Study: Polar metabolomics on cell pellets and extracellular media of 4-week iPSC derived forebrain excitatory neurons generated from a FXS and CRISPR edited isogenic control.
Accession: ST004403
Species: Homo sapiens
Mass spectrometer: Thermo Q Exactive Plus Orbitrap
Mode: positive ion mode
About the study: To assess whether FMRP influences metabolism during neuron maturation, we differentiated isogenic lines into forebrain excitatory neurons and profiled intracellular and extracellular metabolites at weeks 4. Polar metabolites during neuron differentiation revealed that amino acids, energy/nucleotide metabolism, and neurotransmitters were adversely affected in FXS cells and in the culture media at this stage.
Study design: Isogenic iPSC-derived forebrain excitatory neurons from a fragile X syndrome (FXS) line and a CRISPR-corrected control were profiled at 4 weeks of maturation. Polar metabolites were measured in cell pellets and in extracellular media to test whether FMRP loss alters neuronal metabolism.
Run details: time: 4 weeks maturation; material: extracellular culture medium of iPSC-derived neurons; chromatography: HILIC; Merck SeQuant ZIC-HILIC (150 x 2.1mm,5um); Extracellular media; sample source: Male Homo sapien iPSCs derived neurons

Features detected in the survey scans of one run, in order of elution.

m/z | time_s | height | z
216.015 | 506 | 1.2e5 | -
141.051 | 506 | 6.3e4 | -
411.128 | 506 | 5.2e4 | -
87.045 | 507 | 1.5e5 | -
296.070 | 507 | 8.5e4 | -
305.071 | 507 | 8.3e4 | -
369.138 | 507 | 7.6e4 | -
203.114 | 507 | 5.5e4 | -
492.130 | 507 | 5.1e4 | -
236.165 | 507 | 4.8e4 | -
198.128 | 507 | 4.3e4 | -
112.087 | 509 | 6.3e5 | -
317.039 | 509 | 3.1e5 | -
165.988 | 509 | 1.5e5 | -
260.072 | 509 | 1.1e5 | -
283.088 | 509 | 7.9e4 | -
175.119 | 509 | 7.2e4 | -
96.056 | 509 | 4.9e4 | -
105.074 | 509 | 4.8e4 | -
255.044 | 510 | 3.4e5 | -
600.284 | 510 | 1.9e5 | -
227.114 | 510 | 1.8e5 | -
404.063 | 510 | 1.5e5 | -
339.021 | 510 | 1.4e5 | -
184.027 | 510 | 1.1e5 | -
364.121 | 510 | 1.0e5 | -
180.062 | 510 | 1.0e5 | -
319.034 | 510 | 8.6e4 | -
583.275 | 510 | 7.2e4 | -
71.069 | 510 | 5.0e4 | -
87.092 | 512 | 7.1e5 | -
112.088 | 512 | 5.3e5 | 1
277.038 | 512 | 4.9e5 | -
118.056 | 512 | 3.8e5 | -
233.062 | 512 | 3.2e5 | -
111.069 | 512 | 2.8e5 | -
274.088 | 512 | 1.7e5 | -
445.165 | 512 | 1.5e5 | -
398.045 | 512 | 1.2e5 | -
170.092 | 512 | 9.4e4 | -
